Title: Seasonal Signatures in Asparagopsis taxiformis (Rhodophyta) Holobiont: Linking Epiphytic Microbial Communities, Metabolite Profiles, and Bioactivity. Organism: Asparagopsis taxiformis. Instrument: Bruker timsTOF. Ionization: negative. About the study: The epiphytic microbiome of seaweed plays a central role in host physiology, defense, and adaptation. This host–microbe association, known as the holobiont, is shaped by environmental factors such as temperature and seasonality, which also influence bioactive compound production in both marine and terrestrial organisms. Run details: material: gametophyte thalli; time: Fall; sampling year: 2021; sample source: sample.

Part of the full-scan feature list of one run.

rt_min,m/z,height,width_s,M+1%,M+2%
7.26,385.259,2.1e3,5,-,-
7.26,549.108,1.7e3,6,-,-
7.26,788.563,1.5e3,15,-,-
7.26,364.730,1.5e3,5,-,-
7.26,320.740,1.4e3,11,-,-
7.26,860.715,1.2e3,6,-,-
7.29,620.605,3.5e3,15,-,-
7.29,622.603,3.4e3,10,-,-
7.29,720.539,3.4e3,13,-,-
7.29,828.791,3.0e3,17,-,-
7.29,534.971,2.3e3,14,-,-
7.29,752.519,2.1e3,13,-,-
7.29,172.883,2.1e3,12,-,-
7.29,754.517,1.9e3,13,-,-
7.29,558.698,1.8e3,5,-,-
7.29,798.467,1.7e3,10,-,-
7.29,796.469,1.6e3,8,-,-
7.29,750.521,1.4e3,5,-,-
7.29,862.712,1.4e3,7,-,-
7.31,299.259,2.8e3,12,-,-
7.31,560.696,2.6e3,10,-,-
7.31,562.693,2.1e3,6,-,-
7.31,182.930,1.4e3,10,-,-
7.31,252.809,1.3e3,9,-,-
7.31,184.928,1.3e3,11,-,-
7.33,640.622,2.7e3,10,-,-
7.33,291.042,2.7e3,5,-,-
7.33,295.228,2.3e3,11,-,-
7.33,746.867,2.1e3,18,-,-
7.33,826.791,2.0e3,16,-,-
7.33,714.943,1.8e3,9,-,-
7.34,170.845,5.3e3,76,-,-
7.34,686.569,4.1e3,5,-,-
7.34,666.665,3.2e3,10,-,-
7.34,732.556,2.9e3,9,-,-
7.34,688.568,2.9e3,7,-,-
7.34,684.571,2.8e3,9,-,-
7.34,642.619,2.8e3,12,-,-
7.34,664.667,2.7e3,10,-,-
7.34,382.758,2.5e3,16,-,-
7.34,734.555,2.5e3,10,-,-
7.34,748.867,2.4e3,15,-,-
7.34,600.651,2.4e3,10,-,-
7.34,610.640,2.3e3,10,-,-
7.34,650.650,2.2e3,9,-,-
7.34,730.558,1.7e3,5,-,-
7.36,353.233,5.8e3,7,-,-
7.36,174.841,4.8e3,81,-,-
7.36,341.233,4.2e3,6,-,-
7.36,830.789,2.4e3,17,-,-
7.38,246.826,2.2e3,23,-,-
7.40,225.186,4.3e3,11,-,-
7.40,461.173,3.3e3,8,-,-
7.40,502.780,2.9e3,7,-,-
7.40,459.175,2.8e3,6,-,-
7.40,504.779,2.5e3,6,-,-
7.40,586.701,1.8e3,6,-,-
7.40,334.896,1.5e3,34,-,-
7.42,417.337,4.7e3,6,-,-
7.42,491.336,3.7e3,5,-,-
7.42,437.363,3.6e3,5,-,-
7.42,485.282,2.6e3,5,-,-
7.42,670.958,2.1e3,6,-,-
7.42,668.958,1.8e3,15,-,-
7.44,762.882,3.3e3,9,-,-
7.44,760.882,2.1e3,9,-,-
7.44,764.879,2.1e3,6,-,-
7.44,792.455,2.1e3,12,-,-
7.44,501.154,1.5e3,7,-,-
7.46,796.454,2.8e3,14,-,-
7.46,140.978,1.7e3,37,-,-
7.46,552.680,1.6e3,17,-,-
7.46,154.063,1.2e3,6,-,-
7.46,792.857,1.2e3,7,-,-
7.46,172.883,1.2e3,13,-,-
7.48,652.569,5.6e3,28,-,-
7.48,650.570,5.4e3,25,-,-
7.48,654.566,3.9e3,21,-,-
7.48,794.852,2.2e3,13,-,-
7.48,422.657,2.0e3,14,-,-
7.48,564.841,2.0e3,7,-,-
7.48,644.721,1.8e3,15,-,-
7.48,472.753,1.8e3,19,-,-
7.48,798.453,1.8e3,9,-,-
7.48,508.656,1.7e3,11,-,-
7.48,690.669,1.5e3,14,-,-
7.48,670.970,1.5e3,7,-,-
7.48,796.852,1.4e3,11,-,-
7.48,501.050,1.3e3,8,-,-
7.50,653.300,3.7e3,5,-,-
7.50,333.220,3.1e3,12,-,-
7.50,648.573,2.9e3,20,-,-
7.50,566.839,2.9e3,7,-,-
7.50,750.505,2.6e3,16,-,-
7.50,416.662,2.3e3,14,-,-
7.50,646.720,2.1e3,16,-,-
7.50,568.837,1.8e3,10,-,-
7.50,656.564,1.7e3,14,-,-
7.52,660.616,6.2e3,6,-,-
7.52,632.604,5.7e3,21,-,-
7.52,634.603,5.6e3,21,-,-
7.52,582.689,5.2e3,7,-,-
7.52,666.610,5.0e3,7,-,-
7.52,538.663,4.6e3,22,-,-
7.52,716.807,4.4e3,14,-,-
7.52,718.805,4.2e3,17,-,-
7.52,580.691,3.8e3,7,-,-
7.52,584.689,3.3e3,9,-,-
7.52,494.673,3.2e3,17,-,-
7.52,540.661,3.1e3,24,-,-
7.52,536.665,3.0e3,35,-,-
7.52,794.454,2.8e3,15,-,-
7.52,630.606,2.7e3,31,-,-
7.52,752.504,2.3e3,28,-,-
7.52,492.644,2.3e3,16,-,-
7.52,828.776,2.2e3,12,-,-
7.52,714.809,2.2e3,18,-,-
7.52,720.804,2.2e3,20,-,-
7.52,826.777,2.2e3,9,-,-
7.52,636.882,2.2e3,14,-,-
7.52,496.671,2.1e3,33,-,-
7.52,748.506,2.1e3,17,-,-
7.52,638.879,1.4e3,10,-,-
7.52,695.523,1.2e3,11,-,-
7.55,337.205,5.1e3,6,-,-
7.55,700.514,4.4e3,41,-,-
7.55,722.533,3.9e3,7,-,-
7.55,451.272,3.5e3,9,-,-
7.55,730.524,3.4e3,10,-,-
7.55,391.252,3.0e3,12,-,-
7.55,250.754,2.9e3,17,-,-
7.55,636.601,2.6e3,33,-,-
7.55,492.675,2.2e3,28,-,-
7.55,280.828,1.4e3,6,-,-
7.55,253.217,1.4e3,10,-,-
7.57,558.988,4.2e3,11,-,-
7.57,313.238,3.7e3,9,-,-
7.57,343.192,3.5e3,6,-,-
7.57,716.944,3.4e3,7,-,-
7.57,490.646,2.7e3,16,-,-
7.57,562.986,1.8e3,10,-,-
7.60,560.986,3.5e3,11,-,-
7.60,369.301,3.2e3,8,-,-
7.60,556.989,1.3e3,10,-,-
7.62,437.126,3.7e3,10,-,-
7.62,441.141,3.7e3,9,-,-
7.62,415.143,3.3e3,7,-,-
7.62,439.143,3.3e3,11,-,-
7.62,403.206,3.1e3,13,-,-
7.62,435.128,2.6e3,10,-,-
7.62,447.155,2.1e3,9,-,-
7.62,459.093,2.0e3,6,-,-
7.62,481.075,1.8e3,7,-,-
7.62,419.151,1.7e3,7,-,-
7.62,284.741,1.6e3,18,-,-
7.62,459.172,1.6e3,6,-,-
7.62,527.065,1.6e3,13,-,-
7.62,241.217,1.1e3,7,-,-
7.65,768.789,3.4e3,5,-,-
7.65,760.797,3.1e3,6,-,-
7.65,427.249,2.9e3,11,-,-
7.65,844.719,2.4e3,6,-,-
7.65,473.192,2.2e3,11,-,-
7.65,405.202,1.6e3,6,-,-
7.65,288.738,1.5e3,20,-,-
7.65,413.234,1.4e3,6,-,-
7.65,383.173,1.2e3,5,-,-
7.67,476.341,4.7e3,12,-,-
7.67,381.230,4.1e3,5,-,-
7.67,576.651,3.9e3,6,-,-
7.67,578.649,3.9e3,6,-,-
7.67,407.221,3.8e3,12,-,-
7.67,558.604,3.5e3,8,-,-
7.67,560.601,3.0e3,10,-,-
7.67,574.655,2.5e3,7,-,-
7.67,530.750,2.3e3,6,-,-
7.67,449.232,2.1e3,8,-,-
7.67,562.599,1.6e3,8,-,-
7.67,425.184,1.2e3,9,-,-
7.69,323.186,5.3e3,6,-,-
7.69,274.185,2.0e3,9,-,-
7.69,226.181,1.8e3,12,-,-
7.71,371.316,2.9e3,6,-,-
7.71,359.226,2.4e3,5,-,-
7.73,598.702,2.7e3,6,-,-
7.73,573.794,2.4e3,14,-,-
7.73,600.700,1.9e3,4,-,-
7.73,251.202,1.6e3,11,-,-
7.75,491.337,5.1e3,6,-,-
7.75,596.704,3.5e3,6,-,-
7.75,640.694,2.8e3,5,-,-
7.75,425.257,2.8e3,5,-,-
7.75,686.884,2.7e3,15,-,-
7.75,594.707,2.2e3,5,-,-
7.75,532.991,2.2e3,7,-,-
7.75,419.353,2.1e3,5,-,-
7.75,411.943,2.1e3,15,-,-
7.77,534.988,7.1e3,8,-,-
7.77,566.857,6.2e3,7,-,-
7.77,616.609,4.6e3,19,-,-
7.77,684.885,3.7e3,13,-,-
7.77,682.887,2.4e3,23,-,-
7.77,504.069,2.2e3,8,-,-
7.77,538.984,2.0e3,6,-,-
7.77,580.690,1.6e3,7,-,-
7.77,140.978,1.5e3,7,-,-
7.77,474.768,1.2e3,7,-,-
7.79,536.986,6.0e3,8,-,-
7.79,570.853,5.4e3,7,-,-
7.79,618.607,4.1e3,16,-,-
7.79,321.211,2.9e3,4,-,-
7.79,572.853,1.7e3,4,-,-
7.79,648.781,1.7e3,4,-,-
7.79,650.778,1.5e3,15,-,-
7.81,606.974,3.7e3,11,-,-
7.81,604.976,2.7e3,13,-,-
7.81,469.285,2.4e3,5,-,-
7.81,716.863,2.3e3,11,-,-
7.81,357.253,1.9e3,5,-,-
7.81,608.973,1.8e3,7,-,-
7.82,505.063,4.9e3,11,-,-
7.82,501.068,4.5e3,11,-,-
7.82,263.165,2.8e3,7,-,-
7.82,718.864,2.3e3,8,-,-
7.82,447.137,1.3e3,7,-,-
7.82,114.934,1.2e3,15,-,-
7.84,299.259,1.8e3,5,-,-
7.84,563.002,1.8e3,10,-,-
7.87,221.155,4.9e3,19,-,-
7.87,575.791,2.3e3,15,-,-
7.87,413.941,2.1e3,14,-,-
7.87,561.004,1.8e3,9,-,-
7.90,247.170,5.6e3,6,-,-
7.90,586.670,3.5e3,7,-,-
7.90,596.661,2.9e3,7,-,-
7.90,528.752,1.6e3,6,-,-
7.92,419.280,5.6e3,10,-,-
7.92,532.746,2.4e3,27,-,-
7.92,421.145,1.5e3,12,-,-
7.94,445.335,2.5e3,13,-,-
7.94,720.877,1.7e3,12,-,-
7.96,514.754,6.7e3,7,-,-
7.96,162.841,3.9e3,42,-,-
7.96,119.035,2.2e3,19,-,-
7.96,697.522,1.7e3,36,-,-
7.99,227.432,7.1e3,8,-,-
7.99,245.212,5.8e3,8,-,-
7.99,227.603,5.8e3,6,-,-
7.99,227.519,5.7e3,5,-,-
7.99,238.754,5.6e3,26,-,-
7.99,227.566,5.3e3,8,-,-
7.99,227.501,5.2e3,8,-,-
7.99,227.586,4.8e3,8,-,-
7.99,227.720,4.6e3,8,-,-
7.99,227.549,4.5e3,8,-,-
7.99,158.845,4.3e3,20,-,-
7.99,227.967,4.2e3,8,-,-
7.99,227.796,3.8e3,8,-,-
7.99,718.823,3.8e3,9,-,-
7.99,383.175,3.8e3,9,-,-
7.99,720.821,3.6e3,11,-,-
7.99,345.172,2.1e3,6,-,-
7.99,530.749,2.0e3,21,-,-
7.99,699.519,1.2e3,12,-,-
8.02,640.511,7.1e3,8,-,-
8.02,684.501,5.5e3,9,-,-
8.02,240.752,5.2e3,17,-,-
8.02,686.499,5.0e3,9,-,-
8.02,227.508,4.3e3,8,-,-
8.02,286.740,4.0e3,16,-,-
8.02,576.687,3.4e3,8,-,-
8.02,682.503,3.1e3,8,-,-
8.02,642.508,3.1e3,6,-,-
8.02,634.517,2.8e3,6,-,-
8.02,688.496,2.8e3,6,-,-
8.02,284.742,2.4e3,18,-,-
8.02,367.162,2.1e3,23,-,-
8.02,236.756,2.1e3,37,-,-
8.02,716.825,1.8e3,6,-,-
8.02,242.750,1.8e3,9,-,-
8.02,722.819,1.5e3,6,-,-
8.04,578.686,3.2e3,10,-,-
8.04,288.738,2.2e3,16,-,-
8.04,236.105,1.5e3,16,-,-
8.07,277.218,5.6e3,9,-,-
8.07,486.927,4.7e3,5,-,-
8.07,469.099,4.6e3,6,-,-
8.07,684.901,4.4e3,12,-,-
8.07,473.115,4.1e3,6,-,-
8.07,184.864,3.5e3,25,-,-
8.07,582.688,3.4e3,10,-,-
8.07,495.123,3.4e3,6,-,-
8.07,493.143,3.1e3,6,-,-
8.07,580.688,2.7e3,9,-,-
8.07,539.087,2.4e3,7,-,-
8.07,419.151,2.3e3,14,-,-
8.07,690.896,1.9e3,9,-,-
8.07,236.916,1.4e3,8,-,-
8.10,335.223,5.6e3,7,-,-
8.10,520.608,4.2e3,8,-,-
8.10,518.609,2.9e3,10,-,-
8.10,372.672,1.9e3,8,-,-
8.10,370.675,1.5e3,6,-,-
8.10,703.598,1.4e3,10,-,-
8.14,768.808,3.1e3,7,-,-
8.14,764.811,2.9e3,5,-,-
8.14,443.302,2.4e3,8,-,-
8.14,327.291,2.0e3,9,-,-
8.16,766.809,4.3e3,8,-,-
8.20,252.752,2.7e3,9,-,-
8.20,420.287,2.0e3,12,-,-
8.21,489.182,6.9e3,10,29,35
8.21,451.207,6.5e3,8,-,-
8.21,453.205,5.4e3,8,-,-
8.21,511.228,4.2e3,8,-,-
8.21,513.226,3.7e3,10,-,-
8.21,165.041,2.7e3,5,-,-
8.21,499.211,2.3e3,9,-,-
8.21,497.212,2.1e3,6,-,-
8.21,533.130,1.6e3,6,-,-
8.23,487.185,6.2e3,10,-,-
8.23,138.875,3.2e3,85,-,-
8.25,455.261,4.7e3,11,-,-
8.25,465.289,3.5e3,14,-,-
8.25,457.258,2.0e3,6,-,-
8.30,774.514,6.3e3,5,-,-
8.30,770.519,5.8e3,7,-,-
8.30,351.217,3.6e3,5,-,-
8.30,768.520,2.7e3,6,-,-
8.33,271.228,1.4e3,15,-,-
8.33,327.273,1.2e3,13,-,-
8.35,443.141,2.3e3,36,-,-
8.38,337.239,5.4e3,11,-,-
8.38,325.274,2.8e3,16,-,-
8.38,421.295,2.5e3,9,-,-
8.40,620.887,3.2e3,15,-,-
8.40,618.889,2.5e3,12,-,-
8.43,433.036,6.3e3,7,-,-
8.43,473.008,6.1e3,7,-,-
8.43,447.030,4.7e3,7,-,-
8.43,469.012,4.0e3,7,-,-
8.43,563.019,3.0e3,7,-,-
8.43,565.019,2.9e3,6,-,-
8.43,495.054,2.3e3,6,-,-
8.43,136.877,2.2e3,133,-,-
8.43,497.035,2.1e3,6,-,-
8.43,652.963,1.6e3,7,-,-
8.43,810.785,1.5e3,15,-,-
8.45,622.885,2.2e3,12,-,-
8.45,688.940,2.0e3,7,-,-
8.48,594.889,7.1e3,7,-,-
8.48,646.604,7.1e3,6,-,-
8.48,724.531,6.9e3,7,-,-
8.48,644.605,6.8e3,7,-,-
8.48,598.885,6.0e3,7,-,-
8.48,531.097,4.3e3,7,-,-
8.48,642.607,4.0e3,7,-,-
8.48,571.512,3.0e3,6,-,-
8.48,730.525,2.8e3,6,-,-
8.48,632.863,2.7e3,6,-,-
8.48,533.095,2.4e3,7,-,-
8.48,634.862,2.2e3,7,-,-
8.48,547.422,2.1e3,6,-,-
8.48,529.099,2.0e3,7,-,-
8.50,473.327,4.7e3,10,-,-
8.50,780.721,4.1e3,8,-,-
8.50,778.723,3.9e3,7,-,-
8.50,782.719,3.7e3,7,-,-
8.50,635.282,3.7e3,10,-,-
8.53,387.257,3.7e3,7,-,-
8.53,728.913,3.1e3,6,-,-
8.55,764.887,4.1e3,17,-,-
8.55,766.886,4.0e3,17,-,-
8.55,730.909,2.8e3,7,-,-
8.55,768.883,2.4e3,15,-,-
8.57,433.333,5.1e3,8,-,-
8.57,525.343,2.6e3,30,-,-
8.57,286.740,1.1e3,12,-,-
8.60,475.342,4.6e3,5,-,-
8.62,391.185,1.4e3,5,-,-
8.64,417.250,5.2e3,7,-,-
8.64,768.848,3.3e3,5,-,-
8.64,732.872,2.1e3,5,-,-
8.64,691.287,1.4e3,19,-,-
8.68,429.247,2.8e3,30,-,-
8.68,465.224,2.2e3,56,-,-
8.68,762.888,1.5e3,12,-,-
8.71,594.889,1.3e3,5,-,-
8.73,484.305,6.0e3,6,-,-
8.73,439.067,5.7e3,7,-,-
8.73,461.050,2.7e3,6,-,-
8.73,732.964,2.2e3,9,-,-
8.73,734.962,2.0e3,8,-,-
8.73,489.268,1.5e3,21,-,-
8.75,437.069,3.2e3,7,-,-
8.75,441.066,3.0e3,7,-,-
8.75,365.218,2.7e3,43,-,-
8.75,331.287,2.6e3,23,-,-
8.75,475.043,2.4e3,7,-,-
8.78,443.316,6.1e3,6,-,-
